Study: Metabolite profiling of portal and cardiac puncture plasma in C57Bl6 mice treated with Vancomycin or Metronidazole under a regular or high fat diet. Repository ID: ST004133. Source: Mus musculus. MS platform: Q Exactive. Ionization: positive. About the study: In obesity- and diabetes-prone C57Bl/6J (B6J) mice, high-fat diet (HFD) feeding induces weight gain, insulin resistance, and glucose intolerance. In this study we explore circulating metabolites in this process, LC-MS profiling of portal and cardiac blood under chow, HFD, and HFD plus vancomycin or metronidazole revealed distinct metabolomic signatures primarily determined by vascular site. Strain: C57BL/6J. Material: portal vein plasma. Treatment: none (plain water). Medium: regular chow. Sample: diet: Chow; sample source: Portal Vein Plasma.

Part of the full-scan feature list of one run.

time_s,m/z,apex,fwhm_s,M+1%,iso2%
471,465.283,4.9e5,3,48,-
471,502.326,2.4e5,2,-,-
471,599.435,1.9e5,3,-,-
471,124.999,1.8e5,3,-,-
471,478.326,5.2e5,3,46,-
472,765.980,3.6e5,4,74,-
472,100.075,1.7e5,4,-,-
472,540.362,5.9e5,3,30,-
472,245.148,5.6e5,3,-,-
472,586.305,8.4e5,6,28,-
472,540.303,2.1e5,3,-,-
473,116.106,5.2e5,3,-,-
473,120.101,1.6e6,3,6,-
473,496.277,2.1e5,1,-,-
473,508.373,7.7e5,4,36,-
474,580.240,2.5e5,4,24,37
474,189.051,1.8e5,5,-,-
474,482.321,2.4e6,5,26,-
474,134.018,6.7e5,1,-,-
474,90.976,5.5e5,5,-,-
474,84.911,9.2e5,2,-,-
475,84.911,8.0e5,1,-,-
475,86.908,3.4e5,6,-,-
475,522.354,2.8e5,6,-,-
475,532.277,1.7e6,3,23,-
476,516.303,1.7e6,3,27,-
476,504.303,8.4e5,3,25,5
476,520.277,6.7e5,3,31,8
476,584.289,2.0e5,3,32,-
476,697.332,1.7e5,4,33,-
476,645.320,1.7e5,3,31,-
476,142.947,2.7e5,10,-,-
476,629.346,7.6e5,3,31,-
476,627.330,2.9e5,3,40,-
476,421.256,2.2e5,3,-,-
476,562.323,1.6e5,5,26,-
477,348.068,3.2e5,6,13,-
477,329.007,3.1e5,3,-,-
477,578.133,2.0e5,2,24,-
477,615.331,1.6e5,2,30,-
477,356.075,1.5e6,3,9,-
477,149.992,1.3e6,4,-,-
477,313.033,6.3e5,3,8,-
477,155.081,4.1e5,3,10,-
477,165.966,3.6e5,3,-,-
477,492.306,2.2e5,4,40,-
477,653.346,1.7e5,3,33,21
477,535.092,1.7e5,3,19,-
477,91.058,9.8e5,3,12,-
477,520.314,6.7e5,3,27,7
477,245.047,5.9e5,3,-,-
477,615.367,4.3e5,2,30,-
477,372.049,3.5e5,2,11,-
477,758.562,2.3e5,7,56,-
477,261.020,2.0e5,3,-,-
477,572.326,2.0e5,3,-,-
477,467.105,1.7e5,2,-,-
477,504.339,1.6e6,3,27,-
477,546.350,2.6e5,4,36,-
478,601.316,2.7e5,3,25,-
478,490.287,1.6e6,3,23,4
478,506.261,8.2e5,4,27,7
478,513.335,2.1e5,4,-,-
479,534.314,4.5e5,3,23,-
479,512.332,7.5e5,4,-,-
479,550.288,2.5e5,3,31,-
479,114.091,7.4e5,1,-,-
479,487.798,1.8e5,5,-,-
479,156.016,1.7e5,3,-,-
480,355.279,9.5e5,4,-,-
480,104.106,6.1e5,3,-,-
480,131.117,4.9e5,3,6,-
480,118.060,2.6e5,3,-,-
480,173.200,3.6e5,161,-,-
480,90.976,3.5e5,1,-,-
480,487.296,4.0e5,4,18,-
480,474.288,2.9e5,7,17,-
480,445.285,1.8e5,3,-,-
481,176.010,6.5e5,3,8,15
481,160.036,6.2e5,3,10,-
481,311.158,1.7e5,3,-,-
481,133.060,8.5e5,1,-,-
481,143.153,4.9e5,21,-,-
481,151.096,3.9e5,28,9,-
481,114.091,2.0e6,3,7,-
481,304.173,4.6e5,5,-,-
481,106.086,3.7e5,3,-,-
481,173.077,3.0e5,15,-,-
481,126.091,1.7e6,2,-,-
481,134.044,6.6e5,6,-,-
482,76.075,3.1e5,5,-,-
482,176.028,2.6e5,3,-,-
482,270.108,2.5e5,3,14,-
482,165.099,2.4e5,3,-,-
482,217.103,1.8e5,11,-,-
482,240.179,1.7e5,18,-,-
482,126.091,2.0e6,2,9,-
482,75.099,6.0e5,6,-,-
482,254.134,5.1e5,3,12,-
482,552.808,2.5e5,3,-,-
482,233.677,1.9e5,3,23,-
483,171.185,7.4e5,139,-,-
483,429.243,2.3e5,4,-,-
483,86.060,2.1e5,5,-,-
483,167.633,1.7e5,3,16,-
483,334.257,5.1e5,3,21,-
484,558.291,3.3e5,4,-,-
484,204.675,1.9e5,3,25,-
484,562.322,1.7e5,4,30,-
484,120.002,6.5e5,2,-,-
484,192.998,4.2e5,3,-,-
484,170.020,2.3e5,3,-,-
484,541.817,2.2e5,4,25,-
484,116.034,2.1e5,4,-,-
484,518.319,1.4e6,3,26,-
484,177.024,8.1e5,2,5,-
484,154.047,8.0e5,2,-,-
484,542.319,6.0e5,4,30,-
484,87.055,3.9e5,4,-,-
484,290.158,3.6e5,3,16,-
484,544.336,1.7e5,5,41,-
484,132.112,8.3e5,2,-,-
484,546.350,2.8e5,3,28,-
484,115.086,2.6e5,3,-,-
484,354.137,2.6e5,4,24,-
484,562.344,2.6e5,3,-,-
484,478.060,1.9e5,3,18,-
484,418.294,1.8e5,3,51,-
484,780.544,1.7e5,4,50,-
485,120.003,6.8e5,2,-,-
485,152.067,5.9e5,2,8,-
485,297.046,2.2e5,3,-,-
485,259.091,1.7e6,3,11,-
485,427.300,3.3e5,5,44,-
485,540.363,3.2e5,3,33,-
485,281.072,1.8e5,3,-,-
485,84.080,1.8e5,3,-,-
485,213.037,1.7e5,3,-,-
485,443.270,1.7e5,4,-,-
485,421.038,5.4e5,3,18,-
485,233.075,4.4e5,12,-,-
486,175.082,8.3e5,3,6,-
486,146.080,2.4e5,5,-,-
486,391.064,1.7e5,6,23,-
486,76.075,2.5e6,1,-,-
486,344.011,9.1e5,6,-,-
486,302.017,6.7e5,6,9,-
486,256.095,1.7e5,3,15,29
486,367.989,1.5e6,6,17,-
486,241.114,4.9e5,3,12,-
486,219.133,3.4e5,3,10,-
486,383.962,2.7e5,6,-,-
487,257.088,5.0e5,3,10,-
487,389.970,2.6e5,6,20,-
487,130.049,9.6e5,1,-,-
488,345.137,9.6e5,3,12,5
488,496.301,5.3e5,7,18,-
488,146.979,1.8e5,20,-,-
489,116.070,1.4e6,1,-,-
489,84.044,5.1e5,1,-,-
489,496.803,2.7e5,7,11,-
489,152.147,1.1e6,3,8,-
489,110.026,3.4e5,3,-,-
490,509.309,2.0e5,5,56,-
490,147.068,5.3e5,5,-,-
490,418.294,1.8e5,4,-,-
490,203.113,2.5e5,3,-,-
490,514.057,2.0e5,3,-,-
490,127.049,6.5e5,3,-,-
491,174.148,2.2e5,4,-,-
491,168.005,3.9e5,4,-,-
491,510.146,2.2e5,4,-,-
491,167.021,1.4e6,4,-,-
491,488.164,1.2e6,3,26,-
491,315.125,1.2e6,4,-,-
491,492.075,9.1e5,4,28,-
491,207.013,8.3e5,4,-,-
492,84.044,2.4e6,3,4,-
492,148.073,1.3e6,4,4,-
492,171.075,6.5e5,4,-,-
492,170.055,4.9e5,4,-,-
492,272.206,2.8e5,5,-,-
492,526.120,2.5e5,4,-,-
492,128.070,1.9e5,8,-,-
492,101.070,1.6e6,4,-,-
492,467.230,2.0e5,3,-,-
492,124.086,1.8e5,5,-,-
492,244.586,8.4e5,3,27,-
492,116.065,4.1e5,2,-,-
492,131.046,2.4e5,4,-,-
492,190.117,2.1e5,7,-,-
492,638.141,1.9e5,3,-,-
492,102.127,2.7e6,2,-,-
492,219.096,9.6e5,4,12,-
492,186.028,1.8e5,4,-,-
492,199.047,1.8e5,4,-,-
492,316.128,1.7e5,2,-,-
493,171.061,3.7e5,3,-,-
493,242.020,2.5e5,5,-,-
493,144.065,1.8e5,9,-,-
493,290.157,1.6e6,3,15,-
493,247.165,1.1e6,10,-,-
493,337.107,3.7e5,4,-,-
493,359.089,2.7e5,4,-,-
493,461.070,1.8e5,3,-,-
493,191.039,2.1e6,5,-,-
493,161.091,1.1e6,4,-,-
493,203.138,6.0e5,3,-,-
493,183.073,4.0e5,4,-,-
493,239.147,2.4e5,26,-,-
494,139.122,3.6e5,52,-,-
494,550.287,1.8e5,3,-,-
494,269.693,1.7e5,4,-,-
494,141.958,3.5e5,15,-,-
494,231.132,2.6e5,3,-,-
494,114.066,2.3e5,16,-,-
494,100.111,2.2e5,7,-,-
494,240.100,1.4e6,4,16,-
494,138.052,9.4e5,3,-,-
494,160.034,6.7e5,3,-,-
494,71.068,2.0e5,4,-,-
495,534.314,6.2e5,5,25,-
495,248.168,1.7e5,9,-,-
495,146.117,7.4e5,4,9,-
495,116.067,6.0e5,2,-,-
495,518.816,4.5e5,6,-,-
496,512.332,1.9e6,4,27,5
496,301.119,4.4e5,3,18,-
496,360.135,3.7e5,4,23,-
496,413.320,2.2e5,4,-,-
496,144.101,2.1e5,3,-,-
496,207.164,1.8e5,3,-,-
496,217.128,2.0e6,3,12,-
496,138.073,1.7e6,1,5,-
496,220.018,1.6e6,6,9,36
496,210.057,9.1e5,3,10,-
496,227.083,8.4e5,3,13,-
496,187.057,2.4e5,3,-,-
497,182.984,6.3e5,15,5,-
497,121.064,5.0e5,4,13,-
497,202.052,3.0e5,3,-,-
497,371.107,2.3e5,2,-,-
497,191.102,5.4e5,3,-,-
497,213.083,2.9e5,3,-,-
497,218.047,2.8e5,4,-,-
497,168.047,2.7e5,3,-,-
497,187.107,1.9e5,3,-,-
497,229.057,1.7e5,3,-,-
497,130.085,3.1e5,4,-,-
497,230.021,2.6e5,4,-,-
497,347.014,1.6e5,3,-,-
498,249.106,2.5e5,3,-,-
498,138.067,1.8e5,3,-,-
499,392.255,5.2e5,2,-,-
499,148.113,2.0e5,6,-,-
500,105.103,1.6e6,4,10,-
500,207.206,4.7e5,3,-,-
500,243.182,9.2e5,3,13,30
501,106.113,6.5e5,4,-,-
501,175.107,3.4e5,4,-,-
501,199.156,3.2e5,4,-,-
502,365.114,1.1e6,4,21,4
502,116.106,2.6e5,4,-,-
502,90.976,2.1e5,12,-,-
503,100.111,2.0e5,21,-,-
503,540.829,5.4e5,6,-,-
503,173.077,2.5e5,5,-,-
503,179.151,1.9e5,3,-,-
503,385.289,7.4e5,5,17,-
504,136.047,1.4e6,1,-,-
504,357.294,8.4e5,3,23,-
504,145.169,2.9e5,165,-,-
504,111.020,2.2e5,1,-,-
504,540.327,1.2e6,6,24,-
504,161.130,5.7e5,3,-,-
504,90.054,1.0e6,1,-,-
504,239.147,2.9e5,206,-,-
504,135.101,2.8e5,5,-,-
504,297.142,9.4e5,5,-,-
504,276.142,5.5e5,3,14,-
505,105.110,9.4e5,2,-,-
505,123.080,2.5e5,21,-,-
505,100.075,2.1e5,31,-,-
505,750.415,2.1e5,3,52,-
505,298.146,1.7e5,3,-,-
506,375.713,1.5e6,4,34,-
506,126.054,2.2e5,47,-,-
506,145.954,3.7e5,9,-,-
506,547.264,1.2e6,4,23,-
506,525.282,4.1e5,4,-,-
506,307.108,3.3e5,4,-,-
506,155.055,3.0e5,3,-,-
506,90.054,2.6e6,4,5,-
506,134.080,1.7e6,4,-,-
506,678.330,7.5e5,4,27,-
506,176.040,5.8e5,4,-,-
506,264.141,4.2e5,5,-,-
506,438.176,3.1e5,3,-,-
506,172.030,2.9e5,8,-,-
506,301.100,2.6e5,3,-,-
506,163.122,2.5e5,4,-,-
506,87.078,1.7e5,2,-,-
507,114.066,7.4e5,6,-,-
507,234.000,4.5e5,4,-,-
507,235.996,2.6e5,2,-,-
507,286.123,1.7e5,5,-,-
507,152.021,2.5e5,3,-,-
507,432.169,2.2e5,3,-,-
507,275.026,1.9e5,2,-,-
507,286.129,1.0e6,5,-,-
507,139.987,7.1e5,10,-,-
507,205.081,6.7e5,4,-,-
507,134.076,2.3e5,3,-,-
507,171.035,1.9e5,4,-,-
507,132.072,1.7e6,3,-,-
507,188.977,2.8e5,9,-,-
508,143.958,6.5e5,9,-,-
508,612.796,1.9e5,3,-,-
508,141.983,2.4e5,10,-,-
508,163.964,1.9e5,1,-,-
508,161.969,3.3e5,8,-,-
508,142.990,2.7e5,7,-,-
508,518.315,2.4e5,6,-,-
509,185.988,2.4e5,10,-,-
509,186.980,1.5e6,11,-,-
509,140.995,7.6e5,11,-,-
509,385.289,2.6e5,5,-,-
509,190.118,4.4e5,4,-,-
510,257.201,1.0e6,4,26,-
510,360.135,6.1e5,4,-,-
510,226.011,5.9e5,11,12,40
510,583.400,2.2e5,3,34,-
510,273.047,1.6e5,4,-,-
510,189.122,1.6e6,4,9,-
510,111.020,6.8e5,3,-,-
510,329.152,6.2e5,2,13,-
510,131.533,5.4e5,3,-,-
510,220.065,3.4e5,4,-,-
510,132.101,2.8e5,7,-,-
510,112.017,2.3e5,2,-,-
510,132.530,2.0e5,2,-,-
511,133.080,1.1e6,2,-,-
511,177.099,2.9e5,4,-,-
511,113.070,2.9e5,4,-,-
511,373.178,2.0e5,2,-,-
511,214.058,1.5e6,3,8,8
511,211.104,3.1e5,3,-,-
511,428.332,2.0e5,4,-,-
511,181.987,1.9e5,14,-,-
511,205.117,1.8e5,3,-,-
512,292.203,1.1e6,4,25,-
512,562.339,1.3e6,7,21,-
512,146.080,6.6e5,4,8,-
512,118.086,1.1e6,1,-,-
512,136.048,9.7e5,2,-,-
512,197.089,7.3e5,3,-,-
512,245.074,3.1e5,23,13,-
512,213.062,2.2e5,2,9,-
512,153.069,8.5e5,1,19,-
513,562.841,6.9e5,10,-,-
513,387.305,2.9e5,3,20,-
513,301.209,2.0e5,4,-,-
513,118.086,2.3e6,1,-,-
514,153.570,1.0e6,1,-,-
514,75.099,5.1e5,3,-,-
515,307.125,4.7e5,4,20,-
515,154.067,3.5e5,3,18,-
515,144.555,2.5e5,3,-,-
516,327.111,1.3e6,4,17,1
516,343.085,1.3e6,4,16,10
516,288.103,4.6e5,4,16,3
516,148.096,3.9e5,5,8,-
516,609.251,2.5e5,3,34,-
516,174.580,1.8e5,4,22,-
516,194.095,2.1e5,4,22,-
516,173.091,2.0e5,4,11,-
516,198.086,1.4e6,4,9,-
516,104.070,3.7e5,1,-,-
517,132.076,1.8e6,3,-,-
517,160.096,5.8e5,4,-,-
517,355.009,3.9e5,5,13,-
518,221.168,1.5e6,4,27,-
518,216.062,8.0e5,3,-,-
518,255.089,7.9e5,4,10,6
518,357.005,2.3e5,5,20,-
518,262.127,2.3e5,3,13,-
518,144.101,1.9e5,5,-,-
518,277.071,4.6e5,3,11,5
519,246.132,2.5e5,4,12,-
519,584.352,1.4e6,9,-,-
519,245.159,4.4e5,4,13,-
519,293.045,2.6e5,4,14,10
520,110.008,5.3e5,1,-,-
520,75.099,4.6e5,1,-,-
520,267.132,1.7e5,4,20,-
520,256.211,1.2e6,3,13,-
520,584.854,7.4e5,10,41,-
520,253.182,4.3e5,5,25,-
520,128.018,1.2e6,2,-,-
520,284.708,1.9e5,4,-,-
